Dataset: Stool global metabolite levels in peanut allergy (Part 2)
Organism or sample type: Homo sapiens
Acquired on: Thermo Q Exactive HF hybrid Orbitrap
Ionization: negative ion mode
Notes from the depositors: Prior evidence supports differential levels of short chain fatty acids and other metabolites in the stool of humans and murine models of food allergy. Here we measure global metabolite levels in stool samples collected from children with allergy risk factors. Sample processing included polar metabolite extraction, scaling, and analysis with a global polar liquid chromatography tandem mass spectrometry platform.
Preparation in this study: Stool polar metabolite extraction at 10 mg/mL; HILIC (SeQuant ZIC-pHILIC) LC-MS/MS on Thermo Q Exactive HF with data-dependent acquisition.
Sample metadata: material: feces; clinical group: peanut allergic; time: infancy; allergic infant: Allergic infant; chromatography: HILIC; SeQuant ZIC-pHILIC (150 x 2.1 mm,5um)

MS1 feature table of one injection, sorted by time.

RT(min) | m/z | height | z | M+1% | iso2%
12.54 | 121.0287 | 1.3e5 | - | - | -
12.54 | 217.0462 | 1.2e5 | - | - | -
12.54 | 190.9723 | 9.8e4 | - | - | -
12.54 | 221.9716 | 9.5e4 | - | - | -
12.54 | 91.0390 | 8.7e4 | - | - | -
12.54 | 148.0432 | 6.8e4 | - | - | -
12.54 | 101.0598 | 6.7e4 | - | - | -
12.54 | 157.0136 | 6.5e4 | - | - | -
12.54 | 435.1255 | 6.4e4 | - | - | -
12.56 | 122.0239 | 4.1e5 | 1 | 4 | -
12.56 | 274.1046 | 4.0e5 | - | - | -
12.56 | 103.0504 | 2.0e5 | - | - | -
12.56 | 164.0559 | 1.0e5 | - | - | -
12.56 | 373.0998 | 9.8e4 | - | - | -
12.56 | 242.0780 | 9.1e4 | - | - | -
12.56 | 231.0508 | 9.0e4 | - | - | -
12.56 | 296.0885 | 8.9e4 | - | - | -
12.56 | 189.0035 | 7.6e4 | - | - | -
12.56 | 104.0344 | 6.8e4 | - | - | -
12.58 | 218.0126 | 1.0e5 | - | - | -
12.61 | 332.1096 | 9.5e4 | - | - | -
12.61 | 134.0467 | 9.2e4 | - | - | -
12.61 | 186.0461 | 8.2e4 | - | - | -
12.61 | 144.0741 | 7.7e4 | - | - | -
12.61 | 85.0283 | 6.9e4 | - | - | -
12.63 | 294.0830 | 1.5e5 | 1 | 16 | -
12.63 | 335.0620 | 1.4e5 | 1 | 14 | -
12.63 | 399.0462 | 1.2e5 | - | - | -
12.63 | 234.0617 | 7.4e4 | - | - | -
12.63 | 91.0387 | 6.9e4 | - | - | -
12.65 | 190.0716 | 1.7e5 | - | - | -
12.65 | 355.0881 | 1.3e5 | 1 | 14 | -
12.65 | 260.1251 | 9.2e4 | - | - | -
12.65 | 99.0078 | 8.2e4 | - | - | -
12.65 | 167.9969 | 7.8e4 | - | - | -
12.65 | 95.9792 | 7.7e4 | - | - | -
12.65 | 422.1415 | 7.3e4 | - | - | -
12.65 | 98.0238 | 6.8e4 | - | - | -
12.65 | 132.0657 | 5.6e4 | - | - | -
12.67 | 190.0719 | 1.8e5 | - | - | -
12.67 | 207.0506 | 9.6e4 | - | - | -
12.67 | 204.0509 | 8.4e4 | - | - | -
12.69 | 98.0236 | 8.4e4 | - | - | -
12.69 | 284.1365 | 7.6e4 | - | - | -
12.69 | 261.1455 | 6.8e4 | - | - | -
12.69 | 132.0659 | 5.8e4 | - | - | -
12.72 | 275.1250 | 2.4e5 | 1 | 10 | -
12.72 | 160.0246 | 2.1e5 | - | - | -
12.72 | 170.0566 | 1.7e5 | - | - | -
12.72 | 129.0186 | 1.3e5 | - | - | -
12.74 | 190.0354 | 1.6e5 | - | - | -
12.78 | 232.0282 | 1.2e5 | - | - | -
12.80 | 405.1150 | 1.3e5 | 1 | 15 | -
12.80 | 229.0463 | 1.1e5 | - | - | -
12.80 | 270.1208 | 1.1e5 | 1 | 14 | -
12.80 | 209.0121 | 6.6e4 | - | - | -
12.80 | 227.9970 | 6.1e4 | - | - | -
12.80 | 115.0756 | 5.7e4 | - | - | -
12.82 | 178.0717 | 1.1e5 | - | - | -
12.82 | 161.0086 | 8.2e4 | - | - | -
12.82 | 118.0218 | 6.0e4 | - | - | -
12.84 | 340.1247 | 6.7e4 | - | - | -
12.84 | 134.9606 | 6.1e4 | - | - | -
12.86 | 424.1474 | 1.1e5 | 1 | 25 | -
12.86 | 121.0287 | 1.0e5 | - | - | -
12.86 | 166.0538 | 6.9e4 | - | - | -
12.86 | 374.1566 | 5.7e4 | - | - | -
12.89 | 201.0512 | 2.6e5 | 1 | 9 | -
12.89 | 239.0164 | 1.8e5 | - | - | -
12.89 | 370.1730 | 1.7e5 | 1 | 15 | -
12.89 | 110.9843 | 9.3e4 | - | - | -
12.89 | 102.9842 | 8.2e4 | - | - | -
12.89 | 487.1433 | 7.7e4 | - | - | -
12.89 | 249.0614 | 5.6e4 | - | - | -
12.91 | 165.0400 | 1.7e5 | - | - | -
12.91 | 124.0067 | 1.4e5 | - | - | -
12.91 | 71.0127 | 9.2e4 | - | - | -
12.91 | 132.0295 | 6.9e4 | - | - | -
12.91 | 188.1037 | 6.8e4 | - | - | -
12.91 | 265.0564 | 6.6e4 | - | - | -
12.91 | 188.0563 | 5.6e4 | - | - | -
12.94 | 276.0836 | 2.6e5 | 1 | 10 | -
12.94 | 93.0336 | 1.2e5 | - | - | -
12.94 | 347.1206 | 9.1e4 | - | - | -
12.94 | 91.0388 | 7.5e4 | - | - | -
12.94 | 253.0463 | 6.0e4 | - | - | -
12.94 | 101.0599 | 5.7e4 | - | - | -
12.96 | 247.0307 | 1.5e5 | - | - | -
12.96 | 227.0192 | 1.3e5 | - | - | -
12.96 | 228.0621 | 8.4e4 | - | - | -
12.96 | 371.1569 | 5.8e4 | - | - | -
12.96 | 297.0461 | 5.7e4 | - | - | -
12.98 | 501.1461 | 7.7e4 | 1 | 23 | -
12.98 | 277.0565 | 6.4e4 | - | - | -
13.00 | 148.9907 | 9.0e4 | - | - | -
13.02 | 260.1363 | 6.1e4 | - | - | -
13.05 | 247.0457 | 4.1e5 | 1 | 8 | -
13.05 | 246.0730 | 2.5e5 | 1 | 7 | -
13.05 | 313.1515 | 1.5e5 | 1 | 18 | -
13.05 | 287.1360 | 1.2e5 | - | - | -
13.07 | 283.0668 | 2.1e5 | 1 | 12 | -
13.07 | 91.0389 | 7.7e4 | - | - | -
13.07 | 187.0241 | 6.9e4 | - | - | -
13.09 | 133.0409 | 2.6e5 | - | - | -
13.09 | 193.0829 | 2.5e5 | - | - | -
13.09 | 115.0756 | 6.7e4 | - | - | -
13.16 | 200.9857 | 4.0e5 | 1 | 6 | -
13.16 | 202.1192 | 3.5e5 | 1 | 7 | -
13.16 | 232.1298 | 2.2e5 | 1 | 10 | -
13.16 | 381.1148 | 1.4e5 | 1 | 18 | -
13.16 | 299.1360 | 1.3e5 | - | - | -
13.16 | 143.1071 | 1.2e5 | - | - | -
13.16 | 235.0455 | 8.2e4 | - | - | -
13.16 | 259.1410 | 8.0e4 | - | - | -
13.16 | 110.9843 | 7.6e4 | - | - | -
13.18 | 192.9871 | 2.8e5 | - | - | -
13.18 | 189.0038 | 2.6e5 | 1 | 4 | -
13.18 | 460.2044 | 7.8e4 | 1 | 23 | -
13.18 | 134.9604 | 6.3e4 | - | - | -
13.18 | 98.0237 | 6.0e4 | - | - | -
13.20 | 327.0567 | 3.8e5 | 1 | 10 | -
13.20 | 205.0349 | 2.0e5 | - | - | -
13.20 | 159.0658 | 1.1e5 | - | - | -
13.20 | 164.0712 | 7.8e4 | - | - | -
13.20 | 445.1572 | 7.5e4 | 1 | 13 | -
13.20 | 263.1246 | 6.0e4 | - | - | -
13.20 | 95.9791 | 6.0e4 | - | - | -
13.22 | 635.2034 | 9.1e4 | 1 | 30 | -
13.22 | 230.1255 | 7.1e4 | - | - | -
13.22 | 493.2153 | 6.5e4 | - | - | -
13.24 | 71.0127 | 9.1e4 | - | - | -
13.24 | 166.0537 | 8.3e4 | - | - | -
13.24 | 279.0833 | 8.1e4 | - | - | -
13.24 | 101.0598 | 5.9e4 | - | - | -
13.24 | 122.0240 | 5.7e4 | - | - | -
13.24 | 874.2507 | 5.7e4 | 2 | 76 | -
13.26 | 133.0408 | 3.8e5 | 1 | 2 | -
13.26 | 690.2459 | 3.2e5 | 1 | 30 | 10
13.26 | 132.9850 | 2.6e5 | - | - | -
13.26 | 260.1250 | 2.0e5 | 1 | 10 | -
13.26 | 395.0636 | 1.1e5 | - | - | -
13.26 | 243.0509 | 9.3e4 | - | - | -
13.26 | 115.0756 | 8.2e4 | - | - | -
13.26 | 282.0653 | 7.9e4 | - | - | -
13.26 | 165.0188 | 7.8e4 | - | - | -
13.26 | 144.0741 | 6.3e4 | - | - | -
13.28 | 215.0169 | 3.0e5 | 1 | 6 | -
13.28 | 131.0342 | 2.0e5 | - | - | -
13.28 | 251.0407 | 7.6e4 | - | - | -
13.28 | 91.0391 | 7.2e4 | - | - | -
13.28 | 98.0237 | 6.6e4 | - | - | -
13.33 | 113.0235 | 2.0e5 | - | - | -
13.33 | 128.0347 | 8.9e4 | - | - | -
13.33 | 250.0567 | 8.7e4 | - | - | -
13.35 | 189.0515 | 2.4e5 | - | - | -
13.35 | 203.0306 | 6.3e4 | - | - | -
13.37 | 193.0836 | 2.9e5 | 1 | 6 | -
13.37 | 485.2000 | 7.4e4 | - | - | -
13.37 | 71.0127 | 6.1e4 | - | - | -
13.40 | 221.0599 | 1.3e5 | - | - | -
13.40 | 422.1782 | 1.2e5 | 1 | 21 | -
13.40 | 345.0940 | 1.1e5 | 1 | 21 | -
13.40 | 203.0194 | 9.8e4 | - | - | -
13.40 | 287.0520 | 8.4e4 | 1 | 16 | 25
13.40 | 134.9605 | 7.0e4 | - | - | -
13.42 | 129.9993 | 1.9e5 | - | - | -
13.42 | 90.0267 | 5.8e4 | - | - | -
13.44 | 203.0668 | 2.5e5 | - | - | -
13.44 | 103.0027 | 9.6e4 | - | - | -
13.46 | 129.0186 | 2.2e5 | - | - | -
13.46 | 277.1405 | 1.5e5 | - | - | -
13.46 | 121.0287 | 1.3e5 | - | - | -
13.46 | 307.0667 | 7.0e4 | - | - | -
13.46 | 343.1620 | 7.0e4 | - | - | -
13.46 | 166.0538 | 6.9e4 | - | - | -
13.46 | 345.2143 | 6.9e4 | - | - | -
13.46 | 329.1465 | 5.9e4 | - | - | -
13.46 | 697.2043 | 5.9e4 | 1 | 25 | -
13.46 | 264.0547 | 5.8e4 | - | - | -
13.49 | 379.0519 | 8.8e4 | 1 | 21 | -
13.49 | 95.0127 | 5.7e4 | - | - | -
13.51 | 193.0845 | 1.9e5 | - | - | -
13.51 | 141.0188 | 5.9e4 | - | - | -
13.53 | 139.0030 | 1.5e5 | 1 | 5 | -
13.53 | 161.0087 | 1.4e5 | - | - | -
13.53 | 69.0335 | 9.7e4 | - | - | -
13.53 | 101.0599 | 5.8e4 | - | - | -
13.55 | 207.0142 | 1.8e5 | - | - | -
13.55 | 347.0291 | 9.4e4 | - | - | -
13.55 | 103.0027 | 6.1e4 | - | - | -
13.57 | 135.0292 | 1.6e5 | - | - | -
13.57 | 436.1937 | 8.1e4 | 1 | 22 | -
13.57 | 134.9604 | 7.3e4 | - | - | -
13.57 | 321.1302 | 6.8e4 | - | - | -
13.57 | 306.0829 | 6.5e4 | - | - | -
13.59 | 166.0538 | 8.0e4 | - | - | -
13.59 | 360.1050 | 5.6e4 | - | - | -
13.62 | 295.0671 | 2.7e5 | 1 | 10 | -
13.62 | 114.0552 | 8.4e4 | - | - | -
13.64 | 293.0516 | 9.4e4 | 1 | 13 | -
13.64 | 110.9845 | 5.6e4 | - | - | -
13.66 | 223.0455 | 1.3e5 | - | - | -
13.66 | 389.1677 | 8.3e4 | 1 | 18 | -
13.68 | 189.0515 | 1.0e5 | - | - | -
13.68 | 91.0389 | 9.4e4 | - | - | -
13.68 | 323.0619 | 8.4e4 | 1 | 16 | -
13.68 | 128.0345 | 6.4e4 | - | - | -
13.70 | 319.0606 | 9.5e4 | 1 | 20 | -
13.70 | 318.1500 | 7.0e4 | - | - | -
13.72 | 662.1867 | 1.9e5 | 1 | 27 | -
13.72 | 296.0411 | 1.7e5 | 1 | 12 | -
13.72 | 193.0841 | 1.1e5 | - | - | -
13.80 | 357.1041 | 9.4e4 | - | - | -
13.82 | 244.1665 | 2.5e5 | 1 | 9 | -
13.82 | 317.0989 | 5.7e4 | 1 | 12 | -
13.85 | 237.0403 | 1.5e5 | 1 | 11 | -
13.87 | 247.0458 | 2.1e5 | 1 | 7 | -
13.87 | 332.1099 | 1.2e5 | 1 | 11 | -
13.87 | 91.0389 | 9.0e4 | - | - | -
13.87 | 305.0991 | 8.3e4 | 1 | 12 | -
13.87 | 115.0757 | 7.4e4 | - | - | -
13.91 | 87.0076 | 9.0e4 | - | - | -
13.93 | 128.0346 | 5.8e4 | - | - | -
14.01 | 318.0943 | 1.0e5 | - | - | -
14.01 | 261.0251 | 9.4e4 | 1 | 11 | -
14.01 | 293.1354 | 6.8e4 | 1 | 13 | -
14.01 | 209.0451 | 6.7e4 | 1 | 11 | -
14.03 | 394.1829 | 5.7e4 | 1 | 16 | -
14.06 | 151.0374 | 2.0e5 | - | - | -
14.06 | 275.0886 | 1.3e5 | 1 | 10 | -
14.06 | 121.0288 | 1.2e5 | - | - | -
14.06 | 285.0731 | 7.0e4 | - | - | -
14.08 | 246.9917 | 1.5e5 | 1 | 8 | -
14.08 | 90.0267 | 5.9e4 | - | - | -
14.10 | 665.2147 | 8.9e4 | - | - | -
14.12 | 261.0729 | 3.0e5 | 1 | 8 | -
14.19 | 230.9967 | 3.5e5 | 1 | 6 | 4
14.21 | 353.0726 | 2.6e5 | 1 | 9 | 2
14.26 | 121.0287 | 1.2e5 | - | - | -
14.26 | 679.1935 | 1.2e5 | 1 | 25 | 10
14.26 | 300.0395 | 7.7e4 | - | - | -
14.26 | 229.0350 | 5.8e4 | - | - | -
14.28 | 375.1159 | 3.0e5 | 1 | 11 | 3
14.28 | 911.2507 | 1.4e5 | 1 | 40 | 12
14.28 | 304.0788 | 7.6e4 | - | - | -
14.30 | 233.0665 | 1.6e5 | 1 | 9 | -
14.30 | 455.1223 | 1.2e5 | - | - | -
14.30 | 101.0598 | 5.9e4 | - | - | -
14.34 | 243.0179 | 8.7e4 | - | - | -
14.34 | 348.1048 | 7.5e4 | 1 | 13 | -
14.37 | 129.9992 | 2.8e5 | - | - | -
14.37 | 763.2150 | 1.4e5 | - | - | -
14.37 | 307.1511 | 1.0e5 | 1 | 17 | -
14.37 | 325.0776 | 9.9e4 | - | - | -
14.37 | 156.9426 | 7.1e4 | - | - | -
14.43 | 210.9915 | 2.5e5 | 1 | 4 | 5
14.43 | 763.7166 | 8.8e4 | 2 | 49 | -
14.43 | 101.0598 | 6.0e4 | - | - | -
14.43 | 171.1385 | 6.0e4 | - | - | -
14.45 | 154.0140 | 2.4e5 | 1 | 5 | -
14.45 | 236.0232 | 1.6e5 | - | - | -
14.49 | 114.0552 | 7.7e4 | - | - | -
14.51 | 91.0389 | 8.2e4 | - | - | -
14.51 | 128.0346 | 5.9e4 | - | - | -
14.53 | 303.1310 | 1.1e5 | 1 | 12 | -
14.53 | 853.2460 | 7.8e4 | 2 | 80 | -
14.53 | 350.0729 | 5.7e4 | 1 | 15 | -
14.56 | 260.1253 | 1.7e5 | - | - | -
14.56 | 888.2483 | 9.1e4 | 2 | 90 | -
14.60 | 143.1183 | 7.3e4 | - | - | -
14.62 | 362.1207 | 1.3e5 | 1 | 15 | -
14.62 | 128.0346 | 6.7e4 | - | - | -
14.64 | 277.1405 | 1.7e5 | 1 | 12 | -
14.64 | 254.9816 | 7.9e4 | - | - | -
14.64 | 369.0677 | 6.9e4 | 1 | 18 | -
14.66 | 321.1304 | 1.0e5 | - | - | -
14.66 | 219.0508 | 1.0e5 | 1 | 9 | -
14.66 | 115.0756 | 8.7e4 | - | - | -
14.69 | 137.0399 | 9.5e4 | - | - | -
14.69 | 189.0400 | 7.7e4 | - | - | -
14.71 | 215.0556 | 6.5e4 | - | - | -
14.71 | 95.9792 | 6.1e4 | - | - | -
14.73 | 228.0510 | 9.1e4 | - | - | -
14.73 | 113.0236 | 5.7e4 | - | - | -
14.75 | 372.1050 | 3.6e5 | 1 | 14 | 3
14.75 | 224.1402 | 2.9e5 | 1 | 10 | -
14.75 | 185.5483 | 1.4e5 | 2 | 16 | -
14.75 | 165.0400 | 7.7e4 | - | - | -
14.75 | 156.9426 | 7.0e4 | - | - | -
14.77 | 261.0729 | 4.0e5 | 1 | 6 | -
14.77 | 322.0779 | 9.7e4 | 1 | 12 | -
14.77 | 101.0598 | 6.7e4 | - | - | -
14.77 | 88.9721 | 5.8e4 | - | - | -
14.79 | 233.0665 | 1.2e5 | 1 | 8 | -
14.81 | 274.0570 | 1.2e5 | 1 | 11 | -
14.81 | 531.1737 | 6.5e4 | 1 | 29 | -
14.83 | 267.9956 | 9.0e4 | 1 | 10 | 10
14.87 | 96.9762 | 2.1e5 | - | - | -
14.87 | 293.0514 | 1.6e5 | 1 | 12 | -
14.87 | 221.0299 | 1.2e5 | 1 | 9 | -
14.89 | 96.9414 | 1.6e5 | - | - | -
14.89 | 344.0290 | 8.0e4 | - | - | -
14.89 | 115.0756 | 7.2e4 | - | - | -
14.89 | 159.0657 | 6.6e4 | - | - | -
14.94 | 318.9977 | 1.2e5 | - | - | -
14.94 | 391.0189 | 7.2e4 | - | - | -
14.94 | 180.9420 | 6.5e4 | - | - | -
14.94 | 505.1507 | 5.8e4 | 1 | 18 | -
14.96 | 91.0389 | 7.3e4 | - | - | -
14.96 | 195.9264 | 6.0e4 | - | - | -
14.98 | 152.9170 | 9.3e4 | - | - | -
15.00 | 216.9091 | 3.1e5 | - | - | -
15.00 | 504.1475 | 2.7e5 | - | - | -
15.02 | 96.9765 | 2.0e5 | - | - | -
15.02 | 121.0287 | 1.5e5 | 1 | 9 | -
15.02 | 449.0245 | 1.1e5 | 1 | 14 | -
15.02 | 158.9340 | 7.3e4 | - | - | -
15.06 | 423.1257 | 3.3e5 | 1 | 14 | 4
15.06 | 191.0665 | 8.5e4 | - | - | -
15.08 | 173.0087 | 3.9e5 | - | - | -
15.08 | 111.0079 | 1.2e5 | - | - | -
15.08 | 114.0551 | 7.8e4 | - | - | -
15.08 | 129.0186 | 6.3e4 | - | - | -
15.10 | 87.0077 | 9.8e4 | - | - | -
15.10 | 159.0657 | 8.8e4 | 1 | 6 | -
15.10 | 166.0538 | 8.2e4 | - | - | -
15.13 | 189.0402 | 3.5e5 | 1 | 7 | -
15.19 | 143.1183 | 8.8e4 | - | - | -
15.19 | 113.0235 | 6.1e4 | - | - | -
15.21 | 115.0756 | 9.2e4 | - | - | -
15.21 | 409.1101 | 7.6e4 | 1 | 15 | -
15.21 | 101.0598 | 7.3e4 | - | - | -
15.23 | 175.0653 | 2.7e5 | 1 | 11 | -
15.23 | 166.0537 | 1.0e5 | - | - | -
15.23 | 91.0389 | 8.5e4 | - | - | -
15.25 | 823.2365 | 7.1e4 | - | - | -
15.25 | 151.0395 | 6.3e4 | 1 | 7 | -
15.27 | 174.9822 | 4.0e5 | 1 | 7 | -
15.27 | 134.9605 | 1.2e5 | - | - | -
15.27 | 128.0346 | 7.6e4 | - | - | -
15.29 | 87.0077 | 1.9e5 | - | - | -
15.29 | 260.0413 | 1.1e5 | 1 | 14 | -
15.29 | 128.9913 | 7.0e4 | - | - | -
15.29 | 98.0238 | 5.8e4 | - | - | -
15.32 | 131.0342 | 1.6e5 | 1 | 3 | -
15.32 | 373.0387 | 8.6e4 | - | - | -
15.32 | 113.0235 | 7.5e4 | - | - | -
15.34 | 114.0552 | 7.5e4 | - | - | -
15.34 | 74.0236 | 7.0e4 | - | - | -
15.36 | 197.0062 | 1.5e5 | - | - | -
15.36 | 166.9569 | 9.9e4 | - | - | -
15.38 | 174.9832 | 3.8e5 | - | - | -
15.38 | 171.1386 | 6.5e4 | - | - | -
15.40 | 175.0665 | 3.5e5 | - | - | -
15.40 | 143.1071 | 1.7e5 | - | - | -
15.40 | 166.0537 | 1.1e5 | - | - | -
15.40 | 80.0107 | 7.0e4 | - | - | -
15.44 | 87.0441 | 3.9e5 | - | - | -
15.59 | 73.0284 | 2.3e5 | - | - | -
15.59 | 115.0756 | 9.1e4 | - | - | -
15.72 | 777.2126 | 1.0e5 | - | - | -
15.78 | 867.2440 | 8.4e4 | 2 | 88 | -
15.81 | 742.2102 | 2.5e5 | 2 | 56 | -
15.83 | 777.7141 | 6.4e4 | 2 | 51 | -
15.85 | 193.0350 | 8.8e4 | 1 | 7 | -
15.89 | 247.1298 | 8.0e4 | 1 | 10 | -
15.91 | 91.0389 | 9.9e4 | - | - | -
16.21 | 101.0599 | 6.5e4 | - | - | -
16.25 | 652.1784 | 1.2e5 | 2 | 52 | -
16.25 | 173.0087 | 9.3e4 | 1 | 7 | -
16.28 | 129.0186 | 1.0e5 | - | - | -
16.36 | 189.0036 | 9.5e4 | - | - | -
16.40 | 91.0388 | 7.4e4 | - | - | -
16.43 | 263.1249 | 1.0e5 | - | - | -
16.47 | 201.1353 | 8.4e4 | 1 | 9 | -
16.69 | 367.0518 | 3.6e5 | 1 | 10 | 3
16.69 | 134.9605 | 1.4e5 | - | - | -
16.71 | 288.0362 | 9.0e4 | 1 | 9 | -
16.71 | 183.0216 | 6.1e4 | - | - | -
16.80 | 91.0389 | 8.5e4 | - | - | -
16.80 | 385.0928 | 7.3e4 | - | - | -
16.82 | 122.9668 | 1.3e5 | - | - | -
16.89 | 122.9669 | 1.3e5 | - | - | -
16.93 | 156.9425 | 3.1e5 | - | - | -
16.98 | 228.9315 | 8.4e4 | - | - | -
17.00 | 180.0873 | 6.6e4 | - | - | -
17.11 | 91.0389 | 8.1e4 | - | - | -
17.15 | 222.9146 | 1.3e5 | - | - | -
17.15 | 385.0624 | 7.8e4 | 1 | 12 | -
17.19 | 134.9605 | 1.3e5 | - | - | -
17.28 | 249.1454 | 1.0e5 | 1 | 10 | -
17.30 | 93.0335 | 2.8e5 | - | - | -
17.30 | 121.0287 | 1.6e5 | 1 | 6 | -
17.30 | 115.0756 | 1.1e5 | - | - | -
17.32 | 95.9791 | 8.4e4 | - | - | -
17.43 | 101.0598 | 6.5e4 | - | - | -
17.45 | 161.0925 | 4.1e5 | 1 | 4 | -
17.45 | 287.1361 | 6.7e4 | - | - | -
17.45 | 165.0400 | 6.6e4 | - | - | -
17.47 | 74.0236 | 5.7e4 | - | - | -
